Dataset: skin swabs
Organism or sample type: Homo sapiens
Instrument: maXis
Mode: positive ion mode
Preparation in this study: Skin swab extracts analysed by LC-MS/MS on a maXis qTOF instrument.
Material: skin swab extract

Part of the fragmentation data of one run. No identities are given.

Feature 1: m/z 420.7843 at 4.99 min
{89.060, 292}
{101.064, 190}
{133.089, 310}
{139.038, 192}
{177.108, 128}
{178.114, 162}
{189.171, 120}
{199.111, 135}
{226.253, 126}
{227.260, 182}
{250.166, 117}
{289.090, 105}
{303.189, 117}
{304.249, 113}
{309.220, 198}
{313.033, 126}
{332.177, 196}
{334.246, 149}
{358.120, 98}
{359.212, 96}
{362.280, 94}
{379.779, 171}
{386.295, 213}
{386.328, 117}
{393.199, 94}
{396.841, 188}
{401.045, 109}
{405.337, 120}
{418.249, 137}
{418.354, 152}
{419.206, 117}
{419.250, 557}
{420.781, 999}

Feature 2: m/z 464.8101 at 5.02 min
{101.065, 440}
{117.106, 287}
{170.094, 325}
{173.132, 249}
{181.084, 103}
{193.121, 344}
{195.111, 329}
{212.236, 184}
{243.170, 325}
{257.137, 276}
{265.187, 295}
{271.207, 276}
{276.217, 310}
{295.182, 413}
{306.167, 264}
{317.205, 417}
{357.197, 207}
{361.163, 325}
{363.313, 302}
{378.709, 390}
{393.242, 218}
{403.257, 214}
{403.709, 333}
{408.211, 253}
{417.238, 260}
{420.206, 195}
{425.091, 368}
{425.124, 406}
{431.229, 199}
{439.191, 130}
{447.278, 268}
{451.172, 210}
{462.376, 218}
{464.806, 999}

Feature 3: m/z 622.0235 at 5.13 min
{115.078, 38}
{133.090, 55}
{145.124, 29}
{148.091, 31}
{163.090, 28}
{176.075, 40}
{193.056, 29}
{212.131, 50}
{220.070, 28}
{237.180, 43}
{239.948, 33}
{248.938, 38}
{252.051, 35}
{267.940, 58}
{269.939, 54}
{289.165, 40}
{290.929, 33}
{309.966, 55}
{311.955, 33}
{323.223, 28}
{325.178, 31}
{327.966, 27}
{329.953, 43}
{340.287, 43}
{359.237, 27}
{389.026, 28}
{393.968, 42}
{400.285, 28}
{414.982, 36}
{415.972, 41}
{452.207, 35}
{455.989, 55}
{477.984, 44}
{575.253, 33}
{620.425, 42}
{622.032, 999}

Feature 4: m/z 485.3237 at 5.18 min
{150.136, 97}
{151.146, 91}
{157.099, 97}
{163.115, 118}
{174.139, 80}
{177.115, 122}
{183.120, 99}
{191.084, 128}
{227.145, 139}
{228.119, 84}
{235.168, 89}
{249.065, 101}
{274.139, 112}
{313.179, 155}
{327.204, 76}
{357.187, 139}
{363.316, 129}
{371.230, 76}
{375.202, 75}
{383.211, 78}
{399.234, 100}
{422.286, 93}
{439.308, 95}
{443.032, 82}
{445.136, 85}
{451.268, 110}
{453.237, 97}
{455.328, 128}
{457.209, 116}
{461.138, 78}
{464.146, 75}
{466.248, 93}
{467.222, 110}
{467.307, 108}
{483.291, 340}
{485.326, 999}

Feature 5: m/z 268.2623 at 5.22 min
{78.984, 17}
{109.063, 11}
{122.895, 17}
{139.029, 15}
{148.075, 78}
{185.884, 44}
{194.956, 80}
{211.207, 101}
{227.083, 81}
{236.092, 376}
{241.184, 74}
{268.263, 999}

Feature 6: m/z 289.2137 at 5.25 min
{106.085, 769}
{107.085, 300}
{115.098, 609}
{165.016, 90}
{169.095, 395}
{186.080, 559}
{205.126, 395}
{211.111, 330}
{225.280, 90}
{226.001, 315}
{227.178, 110}
{228.131, 485}
{231.141, 310}
{271.170, 999}
{272.738, 105}
{287.216, 195}

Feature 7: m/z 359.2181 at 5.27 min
{118.065, 18}
{135.119, 54}
{143.102, 70}
{163.076, 88}
{213.888, 47}
{217.055, 72}
{219.135, 83}
{226.211, 68}
{226.234, 89}
{242.155, 40}
{261.219, 47}
{272.139, 17}
{278.121, 94}
{297.178, 60}
{303.200, 40}
{307.193, 68}
{325.129, 87}
{357.206, 177}
{359.216, 999}

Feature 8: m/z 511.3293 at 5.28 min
{90.063, 102}
{123.120, 137}
{131.070, 211}
{175.094, 205}
{179.088, 182}
{207.057, 104}
{227.141, 209}
{231.078, 222}
{275.207, 95}
{288.840, 97}
{292.179, 137}
{301.207, 178}
{303.166, 126}
{303.197, 120}
{311.187, 137}
{341.074, 60}
{343.170, 77}
{397.234, 58}
{406.779, 110}
{411.092, 153}
{423.189, 50}
{428.290, 166}
{428.333, 999}
{429.337, 891}
{430.346, 348}
{431.938, 129}
{432.267, 48}
{444.177, 85}
{454.251, 118}
{459.059, 95}
{471.337, 81}
{475.099, 81}
{493.211, 145}
{494.242, 166}
{508.394, 114}
{509.281, 100}

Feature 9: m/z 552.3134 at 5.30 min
{132.072, 93}
{155.118, 133}
{159.067, 119}
{177.112, 93}
{178.046, 69}
{226.254, 82}
{241.072, 66}
{273.062, 55}
{277.122, 108}
{312.146, 88}
{323.192, 46}
{331.225, 57}
{338.706, 89}
{340.163, 83}
{346.217, 68}
{347.218, 99}
{371.330, 88}
{373.898, 64}
{375.195, 94}
{375.217, 87}
{403.944, 55}
{441.929, 57}
{446.103, 55}
{472.358, 999}
{473.351, 110}
{495.326, 40}
{509.282, 65}
{509.320, 93}
{510.296, 76}
{511.344, 68}
{513.386, 57}
{525.284, 51}
{527.974, 112}
{534.292, 62}
{534.369, 92}
{536.037, 57}

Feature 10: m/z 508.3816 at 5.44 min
{89.070, 58}
{121.104, 100}
{133.087, 72}
{141.090, 105}
{189.123, 45}
{191.126, 35}
{202.111, 65}
{213.108, 65}
{226.217, 999}
{227.217, 287}
{229.120, 76}
{254.210, 54}
{284.138, 66}
{317.232, 34}
{341.114, 60}
{359.243, 63}
{390.235, 58}
{395.299, 49}
{397.220, 48}
{454.336, 48}
{464.308, 55}
{464.354, 172}
{465.362, 185}
{467.298, 58}
{470.322, 35}
{485.154, 68}
{497.296, 46}
{505.322, 62}
{506.278, 67}
{508.385, 611}

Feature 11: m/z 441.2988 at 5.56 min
{103.076, 406}
{125.085, 520}
{126.975, 406}
{137.130, 420}
{139.075, 540}
{176.085, 440}
{177.119, 513}
{183.120, 486}
{189.088, 493}
{215.122, 852}
{229.154, 426}
{240.231, 400}
{241.179, 879}
{258.151, 440}
{291.081, 493}
{307.121, 433}
{315.191, 433}
{317.229, 546}
{318.195, 406}
{321.173, 480}
{323.220, 380}
{325.119, 473}
{331.040, 373}
{339.187, 366}
{348.251, 673}
{355.137, 400}
{355.158, 446}
{361.288, 426}
{363.337, 513}
{378.205, 559}
{383.049, 480}
{403.811, 480}
{416.739, 666}
{423.332, 999}
{424.344, 480}
{439.350, 646}

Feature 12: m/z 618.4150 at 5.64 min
{101.062, 11}
{102.073, 12}
{108.079, 8}
{117.089, 10}
{133.086, 9}
{147.102, 14}
{177.118, 10}
{189.127, 11}
{211.203, 9}
{217.104, 13}
{227.139, 13}
{227.925, 11}
{245.935, 12}
{303.238, 8}
{317.705, 9}
{325.710, 11}
{339.709, 13}
{350.845, 10}
{357.209, 20}
{373.772, 10}
{386.260, 11}
{400.238, 11}
{413.986, 10}
{417.220, 8}
{540.000, 8}
{548.745, 9}
{549.327, 9}
{571.412, 9}
{577.112, 10}
{584.111, 11}
{593.015, 9}
{593.344, 9}
{597.382, 8}
{615.889, 9}
{616.466, 12}
{618.418, 999}

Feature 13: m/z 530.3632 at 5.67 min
{89.115, 42}
{103.075, 36}
{113.062, 29}
{133.083, 55}
{134.089, 33}
{177.113, 38}
{202.169, 33}
{202.978, 34}
{217.105, 29}
{217.127, 28}
{227.133, 34}
{228.122, 78}
{231.091, 29}
{231.129, 34}
{233.192, 36}
{267.200, 24}
{323.249, 32}
{328.247, 32}
{353.700, 50}
{366.165, 39}
{375.193, 23}
{382.289, 28}
{409.351, 23}
{432.370, 29}
{453.339, 26}
{464.754, 30}
{469.316, 26}
{472.390, 38}
{482.768, 26}
{487.337, 24}
{491.140, 28}
{512.305, 33}
{515.345, 39}
{528.050, 26}
{528.421, 61}
{530.365, 999}

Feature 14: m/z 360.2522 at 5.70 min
{111.081, 180}
{157.069, 154}
{157.087, 158}
{187.027, 223}
{187.114, 550}
{188.114, 132}
{212.240, 291}
{228.167, 206}
{245.166, 175}
{250.249, 43}
{255.206, 384}
{255.240, 506}
{256.221, 562}
{256.245, 173}
{256.271, 149}
{256.298, 43}
{257.227, 132}
{287.015, 180}
{299.168, 130}
{303.234, 218}
{304.225, 110}
{313.185, 79}
{315.194, 430}
{316.203, 204}
{317.206, 91}
{318.224, 98}
{318.298, 999}
{319.224, 127}
{323.189, 120}
{341.128, 137}
{341.201, 149}
{344.281, 166}
{356.051, 120}
{358.163, 94}
{358.209, 312}

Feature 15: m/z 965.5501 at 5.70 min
{337.177, 999}
{338.180, 196}
{339.192, 58}
{341.205, 24}
{378.203, 53}
{651.364, 308}
{652.371, 115}
{653.379, 27}

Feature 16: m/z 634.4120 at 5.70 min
{187.110, 36}
{188.113, 22}
{273.223, 39}
{315.196, 151}
{316.197, 57}
{317.205, 50}
{319.166, 24}
{319.226, 999}
{320.230, 164}
{321.236, 45}

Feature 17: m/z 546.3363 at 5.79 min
{87.078, 227}
{101.067, 433}
{117.091, 185}
{133.086, 549}
{134.091, 312}
{141.091, 185}
{175.151, 233}
{194.048, 336}
{213.094, 302}
{219.024, 237}
{219.177, 199}
{227.124, 316}
{228.123, 999}
{258.282, 237}
{294.179, 223}
{295.202, 209}
{309.190, 244}
{339.193, 336}
{339.220, 216}
{349.218, 330}
{358.292, 179}
{472.197, 350}
{472.365, 326}
{473.387, 165}
{482.260, 192}
{486.376, 275}
{487.277, 192}
{487.307, 364}
{495.093, 227}
{500.356, 333}
{509.258, 172}
{526.325, 199}
{527.345, 261}
{543.338, 357}
{543.376, 261}
{544.390, 405}

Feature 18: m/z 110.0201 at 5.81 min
{109.078, 368}
{109.100, 711}
{110.020, 999}
{110.076, 607}

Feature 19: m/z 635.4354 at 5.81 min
{123.091, 45}
{133.090, 55}
{147.100, 94}
{199.074, 54}
{203.142, 57}
{217.164, 42}
{242.216, 44}
{253.206, 65}
{257.150, 47}
{273.225, 86}
{279.229, 44}
{297.204, 64}
{298.205, 77}
{309.249, 44}
{315.230, 57}
{317.214, 96}
{318.211, 53}
{319.227, 999}
{320.230, 82}
{327.172, 43}
{341.199, 50}
{345.209, 43}
{359.220, 496}
{360.222, 69}
{360.244, 51}
{361.243, 75}
{457.326, 48}
{501.328, 41}
{532.380, 53}
{543.814, 57}
{551.348, 50}
{593.398, 51}
{617.566, 51}
{632.443, 77}
{633.387, 43}
{635.430, 569}

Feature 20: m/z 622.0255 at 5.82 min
{101.077, 59}
{103.077, 111}
{133.087, 64}
{169.196, 69}
{207.145, 59}
{239.123, 70}
{248.980, 61}
{263.152, 62}
{269.939, 110}
{271.209, 64}
{275.158, 71}
{289.963, 70}
{297.202, 203}
{304.235, 58}
{311.955, 59}
{319.220, 65}
{331.952, 74}
{332.933, 91}
{347.225, 69}
{349.133, 77}
{351.960, 73}
{364.196, 71}
{367.151, 59}
{369.962, 58}
{393.975, 59}
{455.977, 79}
{465.209, 66}
{469.356, 60}
{477.995, 57}
{484.311, 61}
{539.999, 93}
{558.447, 65}
{600.337, 56}
{619.406, 97}
{620.395, 107}
{622.033, 999}

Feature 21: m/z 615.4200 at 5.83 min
{297.204, 716}
{298.207, 111}
{319.224, 23}
{341.208, 999}
{342.211, 230}
{343.215, 21}
{382.235, 70}

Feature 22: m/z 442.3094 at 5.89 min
{101.061, 56}
{120.970, 73}
{121.100, 67}
{124.041, 71}
{127.112, 53}
{129.082, 81}
{133.089, 64}
{142.014, 49}
{161.138, 55}
{179.144, 59}
{189.163, 137}
{191.099, 58}
{205.151, 64}
{217.193, 125}
{218.191, 62}
{241.192, 51}
{242.195, 54}
{251.226, 52}
{256.129, 50}
{261.223, 55}
{273.227, 55}
{295.271, 49}
{309.186, 52}
{330.157, 49}
{363.181, 49}
{384.273, 53}
{398.177, 61}
{403.814, 53}
{405.469, 56}
{418.206, 88}
{419.224, 67}
{422.239, 54}
{423.359, 91}
{424.306, 59}
{436.238, 88}
{442.314, 999}

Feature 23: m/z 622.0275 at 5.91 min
{87.046, 41}
{87.061, 56}
{127.995, 48}
{147.104, 112}
{191.962, 45}
{227.989, 43}
{229.970, 58}
{233.120, 44}
{250.890, 39}
{256.208, 86}
{267.938, 58}
{309.956, 76}
{310.013, 47}
{325.210, 47}
{331.953, 81}
{341.210, 45}
{346.223, 41}
{353.210, 58}
{375.235, 46}
{393.973, 57}
{427.195, 43}
{441.756, 61}
{457.985, 39}
{496.435, 44}
{531.348, 55}
{539.997, 90}
{558.000, 47}
{579.301, 39}
{603.346, 40}
{618.416, 151}
{618.888, 50}
{619.305, 152}
{619.420, 121}
{619.498, 43}
{620.425, 45}
{622.028, 999}

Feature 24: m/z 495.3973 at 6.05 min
{119.088, 25}
{133.086, 27}
{143.108, 31}
{207.125, 29}
{229.103, 30}
{240.232, 776}
{241.241, 83}
{242.252, 37}
{254.248, 999}
{255.250, 567}
{256.270, 51}
{260.139, 32}
{260.170, 34}
{283.192, 26}
{329.169, 29}
{363.182, 50}
{371.243, 27}
{393.166, 25}
{409.319, 34}
{415.287, 33}
{432.165, 29}
{437.346, 31}
{448.365, 97}
{449.371, 55}
{450.374, 58}
{451.372, 45}
{452.197, 51}
{474.373, 30}
{478.371, 591}
{479.376, 167}
{489.294, 34}
{492.302, 32}
{492.394, 134}
{492.797, 30}
{493.289, 138}
{493.391, 163}

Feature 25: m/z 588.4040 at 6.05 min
{89.062, 45}
{125.001, 53}
{191.104, 43}
{205.148, 85}
{209.120, 72}
{221.133, 63}
{225.016, 44}
{225.120, 77}
{225.183, 61}
{243.123, 42}
{255.238, 58}
{272.254, 44}
{275.189, 51}
{313.166, 84}
{319.168, 74}
{319.229, 61}
{320.247, 67}
{343.172, 50}
{345.014, 52}
{413.184, 69}
{429.197, 46}
{437.179, 53}
{465.373, 60}
{477.133, 55}
{486.099, 54}
{488.306, 42}
{491.262, 49}
{510.299, 57}
{511.220, 44}
{527.337, 61}
{552.352, 63}
{568.029, 50}
{578.848, 46}
{585.360, 51}
{585.874, 69}
{588.407, 999}

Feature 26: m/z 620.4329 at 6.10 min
{89.059, 456}
{121.068, 421}
{133.086, 548}
{134.089, 540}
{173.029, 463}
{177.115, 517}
{189.136, 325}
{191.126, 517}
{227.205, 528}
{233.191, 582}
{237.140, 375}
{265.101, 352}
{267.941, 268}
{277.215, 597}
{281.690, 375}
{319.268, 390}
{323.169, 498}
{323.231, 322}
{327.967, 287}
{331.956, 268}
{354.938, 279}
{357.237, 398}
{376.165, 367}
{444.201, 279}
{483.181, 279}
{499.357, 333}
{540.029, 268}
{578.171, 306}
{603.423, 509}
{604.403, 505}
{613.849, 337}
{617.401, 999}
{618.024, 337}
{618.352, 452}
{618.416, 478}
{618.924, 651}

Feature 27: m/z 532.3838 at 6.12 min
{115.960, 166}
{119.088, 200}
{121.066, 249}
{123.117, 166}
{125.101, 183}
{127.144, 107}
{175.149, 129}
{177.112, 114}
{177.166, 280}
{187.149, 386}
{203.169, 160}
{244.083, 117}
{277.218, 135}
{306.140, 102}
{322.236, 102}
{327.221, 158}
{357.143, 139}
{367.250, 130}
{376.198, 109}
{394.351, 115}
{408.369, 101}
{415.271, 125}
{436.336, 102}
{437.150, 132}
{472.164, 130}
{473.348, 298}
{484.181, 140}
{486.308, 148}
{493.326, 999}
{494.330, 275}
{495.331, 120}
{501.250, 148}
{515.351, 163}
{525.371, 166}
{529.338, 119}
{532.376, 544}

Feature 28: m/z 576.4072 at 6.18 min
{118.094, 57}
{133.086, 167}
{165.095, 169}
{177.118, 65}
{185.154, 46}
{191.129, 102}
{208.118, 51}
{209.127, 87}
{233.196, 110}
{238.166, 44}
{241.261, 47}
{255.154, 51}
{257.126, 46}
{259.208, 54}
{271.163, 70}
{277.220, 140}
{279.115, 55}
{280.206, 46}
{301.249, 66}
{321.241, 59}
{367.155, 44}
{428.341, 167}
{429.328, 52}
{439.297, 51}
{447.261, 69}
{469.788, 46}
{493.281, 57}
{517.367, 144}
{534.765, 64}
{538.242, 52}
{558.831, 51}
{559.384, 378}
{560.395, 110}
{573.323, 51}
{574.386, 62}
{576.409, 999}

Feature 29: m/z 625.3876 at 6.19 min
{89.058, 31}
{115.074, 34}
{127.129, 31}
{185.958, 34}
{227.138, 44}
{227.205, 34}
{229.152, 30}
{235.019, 37}
{243.122, 44}
{287.258, 29}
{303.243, 57}
{305.103, 35}
{305.223, 31}
{317.178, 37}
{325.215, 80}
{381.249, 34}
{393.971, 40}
{444.343, 43}
{449.235, 37}
{457.022, 37}
{476.001, 44}
{487.355, 29}
{519.940, 33}
{525.365, 50}
{541.006, 30}
{563.316, 29}
{595.317, 40}
{605.284, 33}
{605.397, 36}
{622.027, 225}
{622.115, 29}
{623.038, 102}
{623.296, 85}
{623.371, 44}
{623.851, 34}
{625.393, 999}

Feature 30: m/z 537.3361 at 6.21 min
{101.104, 94}
{105.072, 52}
{138.094, 72}
{149.132, 81}
{156.075, 56}
{161.122, 43}
{171.167, 60}
{173.087, 76}
{189.153, 52}
{189.992, 60}
{208.090, 67}
{224.191, 57}
{227.204, 155}
{229.216, 72}
{244.001, 80}
{267.229, 72}
{288.191, 84}
{293.224, 79}
{317.166, 45}
{330.198, 53}
{369.179, 52}
{408.374, 76}
{411.274, 60}
{415.268, 44}
{415.295, 54}
{449.291, 57}
{452.396, 63}
{458.240, 49}
{459.285, 54}
{481.219, 72}
{497.349, 56}
{516.314, 45}
{535.266, 46}
{535.313, 64}
{535.360, 82}
{537.341, 999}

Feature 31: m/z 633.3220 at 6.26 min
{133.085, 14}
{165.091, 20}
{183.099, 15}
{191.129, 20}
{195.071, 20}
{211.141, 12}
{227.138, 12}
{237.061, 17}
{239.083, 22}
{265.104, 13}
{283.107, 13}
{287.151, 15}
{301.031, 15}
{311.192, 18}
{312.211, 15}
{312.262, 16}
{313.212, 20}
{315.172, 14}
{321.238, 21}
{325.213, 17}
{333.245, 18}
{335.267, 14}
{343.223, 17}
{355.901, 13}
{414.202, 17}
{425.244, 12}
{433.112, 15}
{475.788, 14}
{491.285, 12}
{495.248, 12}
{513.376, 127}
{514.386, 32}
{553.436, 39}
{554.443, 12}
{631.344, 29}
{633.324, 999}

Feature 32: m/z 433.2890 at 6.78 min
{89.059, 143}
{133.085, 130}
{155.099, 35}
{171.085, 41}
{171.177, 39}
{177.112, 194}
{178.118, 73}
{191.128, 42}
{195.123, 30}
{199.152, 34}
{205.145, 35}
{205.193, 47}
{221.139, 87}
{228.124, 32}
{237.010, 30}
{239.155, 50}
{246.156, 41}
{262.827, 36}
{273.227, 41}
{282.282, 66}
{293.157, 61}
{328.866, 49}
{367.261, 29}
{369.166, 42}
{387.229, 47}
{389.074, 54}
{397.236, 38}
{403.232, 33}
{405.785, 37}
{411.194, 41}
{414.015, 38}
{415.769, 38}
{431.281, 386}
{431.785, 218}
{433.291, 999}

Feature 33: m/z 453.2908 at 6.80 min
{76.079, 71}
{85.104, 88}
{89.062, 124}
{107.083, 70}
{127.147, 101}
{133.083, 242}
{146.095, 90}
{169.053, 65}
{173.136, 188}
{177.112, 164}
{177.170, 71}
{188.106, 84}
{197.137, 64}
{209.015, 60}
{221.153, 90}
{223.021, 88}
{243.112, 62}
{245.196, 56}
{261.182, 61}
{289.163, 68}
{298.041, 57}
{300.240, 64}
{312.205, 84}
{315.178, 78}
{315.234, 56}
{325.285, 76}
{329.257, 82}
{351.193, 114}
{351.704, 284}
{367.227, 57}
{415.293, 66}
{434.273, 72}
{435.364, 63}
{450.330, 59}
{450.789, 69}
{453.295, 999}

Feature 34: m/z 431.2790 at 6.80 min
{89.059, 72}
{103.040, 39}
{125.085, 51}
{133.087, 258}
{177.109, 102}
{181.066, 34}
{190.149, 49}
{199.130, 49}
{203.109, 39}
{216.045, 87}
{217.103, 54}
{221.145, 38}
{247.852, 52}
{296.172, 46}
{317.153, 42}
{329.188, 206}
{329.690, 143}
{331.226, 34}
{337.653, 42}
{357.153, 76}
{372.145, 32}
{374.164, 39}
{391.108, 41}
{393.211, 85}
{399.193, 62}
{420.241, 53}
{427.967, 32}
{428.757, 34}
{429.265, 56}
{429.320, 150}
{431.281, 999}

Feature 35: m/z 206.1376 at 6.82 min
{149.025, 105}
{188.137, 71}
{206.141, 999}

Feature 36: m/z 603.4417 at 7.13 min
{101.059, 12}
{133.089, 17}
{182.109, 16}
{206.146, 18}
{229.252, 11}
{239.087, 15}
{241.175, 15}
{249.201, 22}
{273.249, 12}
{283.115, 12}
{329.208, 14}
{375.283, 13}
{392.251, 10}
{396.657, 12}
{399.239, 14}
{407.179, 12}
{425.291, 10}
{435.319, 13}
{439.343, 12}
{440.329, 11}
{462.283, 14}
{475.250, 16}
{483.371, 39}
{495.409, 15}
{513.384, 13}
{518.304, 15}
{519.287, 13}
{521.304, 11}
{523.420, 18}
{524.459, 15}
{545.397, 12}
{600.467, 13}
{600.709, 11}
{601.404, 16}
{601.501, 15}
{603.444, 999}

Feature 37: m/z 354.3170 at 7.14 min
{95.078, 40}
{99.069, 83}
{111.064, 88}
{113.077, 70}
{118.035, 123}
{128.097, 75}
{196.115, 94}
{228.128, 84}
{245.230, 87}
{275.228, 117}
{277.284, 28}
{278.111, 75}
{289.214, 92}
{291.203, 96}
{295.277, 18}
{297.288, 71}
{303.303, 25}
{312.161, 82}
{313.295, 252}
{314.291, 157}
{318.307, 91}
{331.298, 195}
{333.293, 94}
{333.372, 34}
{336.311, 124}
{352.358, 104}
{354.320, 999}

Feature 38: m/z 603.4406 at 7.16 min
{89.060, 17}
{103.075, 18}
{131.070, 12}
{185.156, 13}
{191.130, 11}
{229.227, 13}
{243.090, 14}
{282.092, 11}
{303.228, 14}
{310.314, 11}
{337.217, 12}
{347.253, 11}
{353.221, 11}
{368.236, 13}
{369.212, 11}
{401.279, 11}
{406.215, 14}
{433.361, 17}
{453.667, 12}
{454.724, 15}
{460.292, 12}
{479.309, 16}
{479.335, 13}
{481.316, 11}
{483.376, 28}
{484.367, 14}
{508.425, 11}
{508.817, 13}
{523.349, 14}
{523.421, 28}
{524.429, 12}
{526.477, 11}
{545.419, 11}
{558.362, 13}
{583.445, 14}
{603.443, 999}

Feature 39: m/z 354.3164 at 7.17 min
{97.047, 54}
{99.062, 81}
{99.116, 75}
{114.076, 68}
{145.105, 46}
{147.092, 94}
{159.001, 56}
{163.119, 98}
{178.999, 68}
{228.133, 68}
{240.220, 67}
{255.129, 47}
{270.226, 85}
{277.196, 48}
{293.187, 61}
{293.266, 40}
{295.283, 185}
{311.195, 77}
{313.146, 90}
{313.292, 207}
{313.370, 44}
{314.297, 50}
{331.302, 400}
{332.272, 48}
{332.307, 175}
{333.158, 75}
{334.322, 57}
{338.312, 26}
{352.325, 29}
{354.317, 999}

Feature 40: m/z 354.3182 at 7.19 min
{95.016, 67}
{101.024, 91}
{106.077, 95}
{111.063, 117}
{113.079, 94}
{129.072, 66}
{131.088, 97}
{133.085, 152}
{181.083, 76}
{190.007, 103}
{200.997, 48}
{207.021, 83}
{225.132, 75}
{228.116, 77}
{241.215, 83}
{249.021, 40}
{271.239, 84}
{273.208, 47}
{276.232, 58}
{289.256, 73}
{295.283, 83}
{307.123, 84}
{313.293, 159}
{315.289, 83}
{317.211, 101}
{320.022, 67}
{329.163, 60}
{331.307, 654}
{332.156, 116}
{332.303, 193}
{333.307, 60}
{335.214, 65}
{336.315, 68}
{349.311, 59}
{352.343, 60}
{354.316, 999}
